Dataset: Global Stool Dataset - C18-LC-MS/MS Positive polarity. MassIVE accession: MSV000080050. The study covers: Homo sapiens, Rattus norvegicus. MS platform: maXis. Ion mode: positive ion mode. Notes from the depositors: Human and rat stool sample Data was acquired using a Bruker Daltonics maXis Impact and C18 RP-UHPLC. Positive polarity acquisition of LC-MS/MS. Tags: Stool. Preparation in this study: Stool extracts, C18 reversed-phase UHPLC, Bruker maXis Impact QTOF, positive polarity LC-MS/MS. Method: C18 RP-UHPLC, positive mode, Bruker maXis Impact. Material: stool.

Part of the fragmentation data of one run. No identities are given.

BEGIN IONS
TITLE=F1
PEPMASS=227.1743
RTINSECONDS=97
91.053 194
96.976 146
101.061 198
108.052 172
110.071 205
110.995 146
126.056 999
130.062 153
135.057 153
135.093 250
136.072 200
138.082 164
141.032 146
148.076 151
149.023 146
151.019 159
156.073 211
164.109 379
165.053 265
168.071 250
183.092 205
184.042 146
184.092 198
196.098 157
208.103 347
210.112 164
212.100 149
221.095 181
END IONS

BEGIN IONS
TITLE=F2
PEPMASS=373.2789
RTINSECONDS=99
110.057 99
116.073 113
126.055 99
129.101 261
130.046 89
130.085 105
139.038 88
148.056 98
150.066 94
164.074 89
197.163 100
199.178 111
204.105 93
208.093 135
210.081 96
225.164 89
249.091 100
254.146 100
261.142 140
269.091 100
269.143 92
281.149 102
283.145 159
284.120 100
284.143 112
311.166 150
355.167 143
371.192 999
END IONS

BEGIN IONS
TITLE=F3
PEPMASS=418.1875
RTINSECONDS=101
120.076 118
143.120 212
147.079 137
153.066 124
159.090 251
164.070 253
171.118 127
179.070 127
181.042 157
185.168 122
187.079 134
189.092 163
203.103 117
233.073 131
233.116 125
247.121 172
257.093 136
270.149 137
300.122 132
301.184 136
313.146 120
318.136 189
339.193 130
354.144 128
357.138 130
388.166 164
416.186 150
418.185 999
END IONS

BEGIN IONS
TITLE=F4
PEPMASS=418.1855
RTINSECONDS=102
130.066 294
140.073 212
143.119 302
159.087 275
159.109 216
164.072 733
164.103 258
170.058 198
176.047 241
198.119 185
219.111 191
219.140 221
229.151 248
230.093 235
241.136 223
242.106 204
253.054 206
257.092 248
260.135 218
267.131 196
269.086 204
318.135 483
319.137 194
374.205 221
398.126 187
400.166 262
416.161 293
418.181 999
END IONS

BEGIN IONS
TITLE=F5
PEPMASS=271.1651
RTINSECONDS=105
103.057 191
111.978 145
112.076 180
122.063 193
127.055 157
129.100 145
134.056 143
135.060 173
136.076 348
138.089 387
147.092 173
151.084 191
153.105 185
154.088 213
165.057 180
172.078 203
175.031 162
180.092 171
186.093 183
197.076 180
206.118 147
207.108 155
208.040 190
224.071 150
227.118 232
228.094 152
269.152 150
271.164 999
END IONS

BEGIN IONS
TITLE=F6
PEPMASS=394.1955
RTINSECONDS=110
102.057 115
110.072 113
120.081 999
130.048 115
133.061 192
134.058 135
136.075 247
138.056 120
146.098 117
151.062 127
152.074 142
170.061 126
172.114 117
177.115 107
180.080 171
187.098 180
219.148 190
235.064 152
246.109 150
268.134 118
281.155 108
348.184 118
364.140 108
376.149 189
378.175 126
379.199 110
392.177 215
394.198 155
END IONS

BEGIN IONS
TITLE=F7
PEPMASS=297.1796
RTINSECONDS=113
96.080 112
97.075 153
109.073 108
111.047 123
116.072 105
119.076 99
120.079 123
129.095 110
136.077 301
148.079 93
167.041 96
179.081 113
180.043 109
182.990 100
186.091 102
195.114 179
196.109 103
197.097 120
197.127 468
202.088 92
210.121 111
217.097 102
220.090 139
221.099 114
225.024 91
236.042 92
295.166 97
297.180 999
END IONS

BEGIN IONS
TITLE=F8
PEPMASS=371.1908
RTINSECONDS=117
119.058 172
122.056 179
129.104 540
130.086 192
136.077 278
141.062 181
150.053 166
152.065 192
157.100 208
158.087 174
168.060 229
194.092 177
195.018 174
199.181 510
201.086 174
223.076 191
226.106 171
227.178 213
251.130 177
253.127 172
253.169 167
254.115 199
311.167 194
312.178 167
325.171 169
326.132 214
369.212 181
371.193 999
END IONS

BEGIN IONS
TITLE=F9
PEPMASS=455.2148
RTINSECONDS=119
116.073 203
136.075 343
143.076 200
147.101 156
150.086 214
164.067 191
181.058 209
195.079 470
205.101 171
213.147 193
217.102 286
223.070 999
226.084 171
236.100 191
237.075 235
239.092 157
241.121 281
245.110 410
261.044 161
285.979 154
322.134 299
346.043 163
349.076 164
355.130 154
371.121 173
393.206 161
422.183 233
440.124 195
END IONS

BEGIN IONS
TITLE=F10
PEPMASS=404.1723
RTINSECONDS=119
101.061 105
106.067 51
120.081 35
124.038 26
129.100 38
130.048 29
137.064 30
144.087 27
150.055 554
151.060 111
152.075 44
174.058 23
184.098 25
187.145 35
194.119 24
204.089 24
220.106 29
256.059 49
268.100 33
286.107 101
287.110 32
304.120 250
305.125 64
312.121 27
373.156 27
386.140 26
402.153 40
404.172 999
END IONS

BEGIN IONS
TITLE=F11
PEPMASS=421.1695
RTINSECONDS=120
110.067 214
140.037 240
144.081 547
150.089 272
159.099 221
161.103 246
164.073 331
165.074 266
173.120 218
189.103 242
205.086 260
206.078 214
224.127 218
232.062 294
236.158 292
239.108 236
241.083 246
243.100 218
253.097 231
261.134 221
294.118 246
319.140 290
345.149 275
376.220 225
403.159 251
418.193 525
419.188 707
421.173 999
END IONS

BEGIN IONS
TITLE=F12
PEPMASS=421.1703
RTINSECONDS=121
102.056 436
120.081 271
127.028 259
136.076 531
137.033 319
137.070 287
143.119 294
144.082 289
155.028 264
159.088 319
164.070 294
165.074 339
212.108 369
217.095 314
239.110 289
271.016 267
285.141 284
300.124 291
312.083 281
318.130 319
322.119 257
325.121 287
334.165 326
355.197 262
356.126 289
361.146 287
419.187 501
421.172 999
END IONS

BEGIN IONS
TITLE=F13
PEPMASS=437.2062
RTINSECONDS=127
110.071 246
116.073 215
120.081 337
129.102 246
133.064 208
134.067 330
164.111 215
167.081 235
179.081 262
181.100 269
182.126 258
184.109 323
187.141 271
195.081 339
197.069 230
218.004 217
220.092 249
228.107 235
235.088 235
251.096 240
258.149 332
304.114 224
326.139 264
328.178 262
359.121 224
365.196 210
435.177 565
437.202 999
END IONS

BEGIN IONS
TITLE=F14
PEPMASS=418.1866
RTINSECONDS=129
101.058 69
127.089 54
136.079 58
138.089 59
141.069 75
150.056 58
164.070 444
165.074 80
173.130 58
178.091 50
183.114 60
222.088 50
227.118 66
241.016 58
245.106 51
251.116 72
256.120 65
270.076 60
300.124 90
302.133 62
317.154 52
318.134 322
319.135 63
320.140 85
339.085 55
416.124 64
416.166 55
418.186 999
END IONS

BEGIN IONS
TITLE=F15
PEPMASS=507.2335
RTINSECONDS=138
130.085 126
136.078 178
147.073 109
156.072 143
159.118 104
166.087 101
185.094 106
186.105 100
193.093 109
221.127 100
225.104 101
227.110 103
230.079 100
242.192 109
253.118 99
265.174 106
279.135 560
304.124 135
364.128 114
433.198 999
434.198 152
435.192 108
435.219 101
442.142 112
447.162 107
447.203 100
475.202 152
507.236 98
END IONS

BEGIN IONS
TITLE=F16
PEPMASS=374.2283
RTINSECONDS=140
129.104 999
130.068 773
133.074 441
137.063 467
148.060 667
150.060 576
159.094 562
164.067 509
169.067 475
175.121 430
182.118 456
183.122 467
187.076 464
194.084 426
199.184 724
203.140 452
217.083 415
218.122 430
243.114 543
256.100 675
261.145 456
271.103 490
320.116 430
355.136 464
356.142 437
359.168 625
372.151 524
372.176 592
END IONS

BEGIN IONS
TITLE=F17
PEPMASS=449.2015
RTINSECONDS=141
122.059 162
142.084 109
144.087 131
146.063 105
150.054 133
164.072 151
173.129 123
178.088 109
187.143 108
188.114 119
197.133 114
201.122 149
207.118 148
227.097 121
239.071 128
246.113 125
261.120 140
262.103 106
263.081 107
286.106 114
296.087 114
299.072 110
304.116 131
334.150 116
386.163 125
432.205 111
447.180 423
449.201 999
END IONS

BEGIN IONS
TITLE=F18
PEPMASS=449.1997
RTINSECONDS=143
129.104 119
130.061 73
136.075 90
140.073 88
148.077 127
150.058 170
159.090 85
164.075 142
168.066 76
187.118 70
201.123 77
213.073 129
217.080 71
222.083 85
229.111 82
230.083 71
230.110 75
243.114 75
245.105 91
245.184 91
259.118 104
265.097 88
304.122 220
387.156 75
401.166 75
432.188 75
447.186 196
449.201 999
END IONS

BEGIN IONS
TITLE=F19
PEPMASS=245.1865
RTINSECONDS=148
104.048 63
110.071 50
115.056 72
131.080 50
134.060 51
142.068 48
143.072 59
143.114 58
146.063 49
147.087 64
155.056 61
156.078 52
169.076 47
170.061 267
171.064 124
179.063 67
180.073 74
183.100 47
187.101 54
193.104 51
196.063 65
197.071 999
198.075 160
202.093 55
215.082 357
216.084 132
217.084 68
227.110 79
END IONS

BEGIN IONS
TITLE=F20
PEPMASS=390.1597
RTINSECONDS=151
110.071 113
116.071 101
120.081 288
129.100 134
133.030 94
133.059 87
136.077 152
137.064 119
150.055 213
154.082 90
163.040 158
164.068 102
178.091 117
200.089 94
220.064 97
230.107 173
240.096 94
243.065 93
268.102 106
286.105 112
291.136 94
304.122 282
347.127 113
347.163 99
362.171 88
388.139 180
388.176 164
390.155 999
END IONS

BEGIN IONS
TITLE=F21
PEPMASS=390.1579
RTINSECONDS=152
116.070 110
120.080 271
129.100 92
136.078 161
137.057 112
141.068 131
150.055 291
162.095 112
164.069 129
168.067 104
178.048 93
188.071 104
190.133 90
197.129 169
203.105 131
204.063 126
225.076 89
240.120 91
253.094 95
257.090 137
286.108 184
304.121 149
333.150 100
370.135 100
372.170 99
388.140 133
388.176 108
390.158 999
END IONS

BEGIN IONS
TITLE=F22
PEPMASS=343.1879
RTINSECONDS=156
96.081 129
110.069 173
111.054 146
120.081 201
124.079 226
138.090 120
152.071 151
155.114 149
156.074 120
168.105 141
186.116 145
187.106 219
192.105 139
197.130 138
200.138 161
213.058 152
224.091 177
226.103 136
251.168 161
260.089 161
265.049 134
267.128 134
323.152 134
325.173 147
341.113 129
341.167 225
341.202 255
343.188 999
END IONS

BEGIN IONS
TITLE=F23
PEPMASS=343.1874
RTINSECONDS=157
110.071 208
120.081 341
129.102 316
136.077 195
137.022 287
143.117 195
146.057 203
151.095 208
152.056 215
152.075 257
161.078 260
162.095 215
163.039 290
165.106 217
166.089 265
180.101 248
187.107 254
197.123 212
205.102 246
209.089 201
224.091 260
225.119 302
235.115 203
253.099 211
283.058 233
324.148 197
341.165 280
343.186 999
END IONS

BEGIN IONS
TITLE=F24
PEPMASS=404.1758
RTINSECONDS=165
120.083 230
129.102 76
130.068 90
150.056 315
160.077 63
164.068 75
187.090 108
188.074 95
198.087 65
203.082 76
208.115 80
210.094 105
237.124 100
244.136 123
251.118 67
253.095 65
268.100 79
270.168 82
273.098 76
286.108 162
286.146 104
288.114 69
304.123 318
325.078 63
358.133 106
384.195 84
402.165 161
404.172 999
END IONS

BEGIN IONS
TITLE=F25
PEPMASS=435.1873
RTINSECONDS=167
110.071 138
120.084 207
125.110 123
129.103 208
136.079 207
139.037 218
150.055 160
156.081 175
163.041 139
173.097 130
189.064 124
194.087 124
195.078 391
212.125 138
223.074 312
224.097 178
258.156 122
260.135 125
272.134 169
276.136 215
282.163 140
287.111 140
316.130 124
361.150 431
417.184 141
433.154 124
433.186 215
435.187 999
END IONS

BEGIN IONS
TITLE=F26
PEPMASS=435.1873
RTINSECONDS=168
110.071 114
120.081 209
122.063 152
134.063 103
152.070 103
159.084 136
163.085 104
164.073 151
195.076 174
196.059 104
202.087 103
217.112 126
223.078 120
253.083 106
273.149 121
287.125 101
305.168 130
319.139 134
361.148 244
374.172 118
387.183 167
388.132 108
399.174 108
415.185 109
418.171 121
433.195 164
433.243 103
435.185 999
END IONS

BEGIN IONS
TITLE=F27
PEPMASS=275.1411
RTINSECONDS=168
108.046 438
110.073 310
120.083 438
130.068 519
131.059 326
132.082 999
135.085 310
144.089 613
159.096 397
165.093 329
170.060 678
171.071 305
172.045 352
176.100 493
178.090 337
180.110 410
187.085 339
188.071 386
202.082 334
202.116 308
214.090 527
215.082 365
227.121 326
228.112 363
231.112 824
232.100 316
232.121 410
275.144 571
END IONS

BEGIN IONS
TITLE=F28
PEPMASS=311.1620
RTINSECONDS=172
101.061 57
109.077 55
110.073 56
111.054 165
112.041 156
120.082 124
124.073 57
129.104 60
147.094 66
151.090 69
156.080 56
161.058 51
163.040 56
164.073 58
168.071 58
177.059 64
193.097 450
194.108 57
209.129 300
210.132 138
211.109 365
211.148 86
223.075 60
266.155 51
293.149 163
294.143 52
309.185 370
311.163 999
END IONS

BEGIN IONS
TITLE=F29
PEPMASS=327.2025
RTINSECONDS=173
103.055 511
120.083 989
129.105 452
132.083 436
136.122 475
138.068 471
146.096 475
147.098 527
148.078 688
149.126 554
164.109 508
165.055 901
167.081 599
175.084 865
179.118 491
182.120 478
193.092 501
194.115 527
210.113 897
215.142 999
218.079 445
225.124 550
226.157 449
250.116 455
267.115 695
307.165 527
325.138 740
325.171 596
END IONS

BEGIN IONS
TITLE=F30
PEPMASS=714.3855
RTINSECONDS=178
127.084 255
129.104 264
152.078 255
173.134 622
182.085 408
201.125 247
204.099 599
212.105 674
215.148 320
229.126 316
254.154 249
283.178 585
308.115 320
311.173 772
312.175 312
318.131 270
368.193 279
377.185 368
394.214 247
399.218 253
457.246 862
511.286 613
514.271 999
514.338 279
515.264 766
712.255 271
712.324 251
714.380 416
END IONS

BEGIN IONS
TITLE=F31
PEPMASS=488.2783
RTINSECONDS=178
114.103 265
129.105 227
132.102 472
139.038 221
143.119 955
157.137 246
169.064 373
169.134 225
171.113 999
183.119 227
189.125 365
192.073 286
197.131 265
201.125 281
212.106 275
215.142 253
225.080 327
226.122 275
231.035 219
236.099 266
243.131 229
254.149 466
258.113 316
275.056 747
276.057 244
300.160 312
367.082 537
429.122 435
END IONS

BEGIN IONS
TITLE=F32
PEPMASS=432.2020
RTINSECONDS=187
114.104 78
141.100 72
146.063 64
147.111 68
150.055 86
155.080 70
157.133 145
166.089 62
173.129 93
178.086 305
179.091 59
183.113 70
185.129 73
187.115 60
187.145 92
199.113 62
201.126 129
229.115 78
238.079 70
242.154 70
246.076 60
302.116 65
332.151 208
333.154 92
385.211 86
386.144 73
430.190 110
432.206 999
END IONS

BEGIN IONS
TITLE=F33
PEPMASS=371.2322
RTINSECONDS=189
96.046 317
129.068 386
129.102 348
133.086 999
136.075 325
138.060 317
150.057 317
151.080 305
159.093 287
164.067 335
175.086 453
177.114 520
178.089 330
183.088 310
196.145 468
197.130 625
208.101 315
212.110 312
214.108 683
214.154 292
224.148 303
240.094 368
241.075 301
272.125 288
273.122 350
294.118 283
351.153 373
369.194 352
END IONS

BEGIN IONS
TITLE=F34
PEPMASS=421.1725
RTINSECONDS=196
114.105 97
129.104 89
136.074 76
143.120 60
150.057 94
150.096 61
153.066 65
164.074 61
166.089 108
173.050 76
179.082 63
185.165 78
209.104 61
214.108 65
231.119 61
258.166 69
264.111 64
268.112 63
285.131 73
305.129 82
305.159 72
321.150 59
363.167 590
364.167 91
402.147 78
418.188 66
419.187 119
421.173 999
END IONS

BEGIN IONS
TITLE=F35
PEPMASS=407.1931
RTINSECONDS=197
114.091 78
120.082 137
125.062 80
129.104 151
130.066 92
136.077 224
150.057 122
161.101 89
162.092 75
163.040 95
183.121 79
184.089 81
193.095 107
197.133 101
223.157 80
227.105 97
230.116 90
233.099 76
236.094 91
274.116 77
290.106 75
349.183 366
350.191 124
361.155 90
390.172 84
405.174 132
405.185 88
407.193 999
END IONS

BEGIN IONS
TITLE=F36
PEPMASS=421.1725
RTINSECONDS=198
110.072 37
114.104 46
132.083 38
132.102 36
136.077 90
147.045 34
150.055 100
151.061 40
156.074 38
164.076 40
168.099 35
180.103 41
181.094 34
231.121 37
240.108 39
257.113 35
287.105 40
288.129 60
305.159 101
363.166 440
364.163 81
375.170 38
375.208 39
405.181 37
418.195 65
419.188 115
419.257 38
421.174 999
END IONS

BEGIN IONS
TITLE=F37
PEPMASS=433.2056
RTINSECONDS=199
120.082 458
129.102 341
136.075 361
143.119 433
148.075 363
159.092 508
160.096 344
166.085 470
170.060 378
173.131 427
187.087 317
192.065 309
201.124 385
210.080 311
240.110 317
248.099 315
251.115 602
264.127 297
272.179 538
278.110 309
289.120 287
296.111 406
299.094 566
314.152 379
332.147 330
416.174 329
431.204 403
433.202 999
END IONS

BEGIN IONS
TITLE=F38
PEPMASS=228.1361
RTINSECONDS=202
154.067 488
155.067 155
180.071 40
181.077 999
182.080 150
199.088 460
200.091 104
209.070 42
END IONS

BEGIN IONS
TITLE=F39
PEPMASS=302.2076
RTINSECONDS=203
100.078 62
101.061 41
112.078 107
120.083 110
129.106 68
132.103 61
136.080 57
140.073 66
143.120 999
144.123 106
149.100 55
166.087 76
168.105 47
171.082 41
172.079 65
184.140 49
210.091 44
241.128 46
243.119 43
266.179 59
300.134 40
END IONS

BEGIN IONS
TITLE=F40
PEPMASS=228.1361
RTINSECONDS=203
145.067 74
153.060 54
154.067 529
155.070 95
167.072 81
180.070 59
181.078 999
182.081 233
199.089 455
200.093 99
202.089 47
END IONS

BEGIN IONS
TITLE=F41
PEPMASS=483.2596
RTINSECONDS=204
120.083 138
129.103 88
130.067 119
136.078 120
137.062 103
150.056 594
152.071 138
153.104 132
159.094 137
161.071 93
164.073 128
178.100 441
180.103 88
181.097 219
206.096 410
249.104 141
263.118 120
281.132 290
290.132 97
301.101 103
307.143 128
317.117 212
318.125 122
319.121 159
370.175 651
371.181 150
424.216 202
483.262 999
END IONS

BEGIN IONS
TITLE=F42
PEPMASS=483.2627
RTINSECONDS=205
120.082 102
130.065 257
134.062 124
150.057 987
151.059 100
152.072 248
159.092 209
178.099 336
181.099 173
198.119 129
206.094 466
249.105 210
263.119 172
265.122 115
281.130 457
282.140 127
301.101 101
307.145 139
317.116 375
318.126 182
319.116 151
334.140 172
335.140 123
336.141 102
370.176 595
371.180 182
424.213 175
483.262 999
END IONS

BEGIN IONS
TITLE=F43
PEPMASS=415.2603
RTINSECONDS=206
103.041 59
107.050 181
133.087 999
134.092 81
137.060 75
147.047 57
163.082 62
164.073 128
166.087 67
169.081 60
177.115 455
185.165 69
190.087 203
191.093 80
203.145 105
213.161 80
223.148 80
227.108 87
229.155 67
250.143 65
261.127 411
277.149 65
281.201 56
288.108 67
316.124 56
367.170 173
368.169 70
413.183 113
END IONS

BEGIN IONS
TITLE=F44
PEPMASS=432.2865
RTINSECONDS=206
129.104 47
131.072 85
133.088 999
134.090 82
165.117 110
175.099 62
177.114 419
178.116 56
195.122 44
208.099 41
221.140 79
283.181 55
327.208 49
371.233 66
415.260 191
416.262 44
END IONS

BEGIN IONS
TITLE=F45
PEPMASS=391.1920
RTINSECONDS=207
120.083 69
129.106 51
136.077 159
146.064 42
148.078 34
159.096 38
160.075 40
163.042 45
164.073 62
173.073 50
174.071 42
188.072 94
201.123 49
228.077 37
229.158 79
237.097 35
245.134 97
247.149 57
273.127 479
274.129 131
275.133 42
291.138 160
293.152 53
294.155 45
346.182 44
376.175 39
389.184 81
391.191 999
END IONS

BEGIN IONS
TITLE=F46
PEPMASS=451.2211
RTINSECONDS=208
102.060 32
120.082 77
130.051 31
137.060 36
146.060 34
150.059 53
159.113 55
180.104 32
182.084 34
183.150 32
219.138 32
236.097 86
252.129 32
263.149 34
310.130 30
328.159 35
360.143 34
372.144 35
390.158 102
393.214 334
394.219 35
432.155 44
432.226 30
436.181 33
449.173 36
449.185 34
449.218 34
451.220 999
END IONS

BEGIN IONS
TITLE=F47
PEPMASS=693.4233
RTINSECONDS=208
116.076 142
120.081 524
129.068 139
130.085 161
133.084 225
136.078 147
137.062 170
141.056 136
166.085 191
187.143 173
200.138 299
205.105 143
217.097 189
227.109 156
233.168 142
265.119 166
279.105 140
279.172 999
280.175 248
312.164 143
317.103 142
330.134 148
330.175 175
343.162 178
360.159 140
397.212 134
415.260 159
497.229 141
END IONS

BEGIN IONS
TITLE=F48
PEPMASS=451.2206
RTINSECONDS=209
120.083 53
136.077 35
149.124 19
150.057 26
159.093 19
159.116 19
161.081 19
164.075 20
180.103 27
185.097 19
192.106 18
222.078 29
222.114 23
236.097 40
237.103 19
253.105 20
263.139 54
267.175 19
270.114 26
282.127 21
350.172 19
376.144 19
390.159 94
393.215 347
394.219 55
395.218 20
418.167 20
451.221 999
END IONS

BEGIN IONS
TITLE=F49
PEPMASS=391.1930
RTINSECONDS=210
110.076 67
120.083 48
130.068 61
136.077 331
146.062 55
152.070 69
159.096 105
164.073 75
166.089 83
173.072 130
187.087 62
188.073 100
212.072 55
229.155 60
231.110 54
235.146 51
245.131 77
246.125 71
247.126 49
272.175 76
273.127 468
274.128 131
291.138 196
292.140 64
293.149 76
388.176 63
389.181 148
391.192 999
END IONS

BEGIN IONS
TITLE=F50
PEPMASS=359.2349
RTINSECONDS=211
110.075 227
113.111 230
116.073 216
120.081 371
132.103 340
137.062 182
138.094 402
141.104 867
146.059 254
155.119 999
156.104 212
156.126 247
163.090 244
166.088 387
181.067 182
182.078 199
183.114 729
187.109 202
188.072 215
200.142 971
201.126 359
202.123 186
214.112 191
255.088 244
255.111 225
255.170 209
325.177 214
357.197 392
END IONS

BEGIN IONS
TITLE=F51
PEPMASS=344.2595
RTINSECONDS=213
96.046 83
120.083 148
132.105 64
137.064 78
146.063 73
180.105 75
185.167 421
186.169 67
187.146 116
205.068 153
219.085 60
222.069 74
233.063 260
233.153 75
235.079 61
237.095 218
238.095 72
239.075 177
239.106 57
250.068 61
265.090 999
266.093 273
267.071 125
282.093 86
297.118 351
298.120 113
342.146 60
342.180 97
END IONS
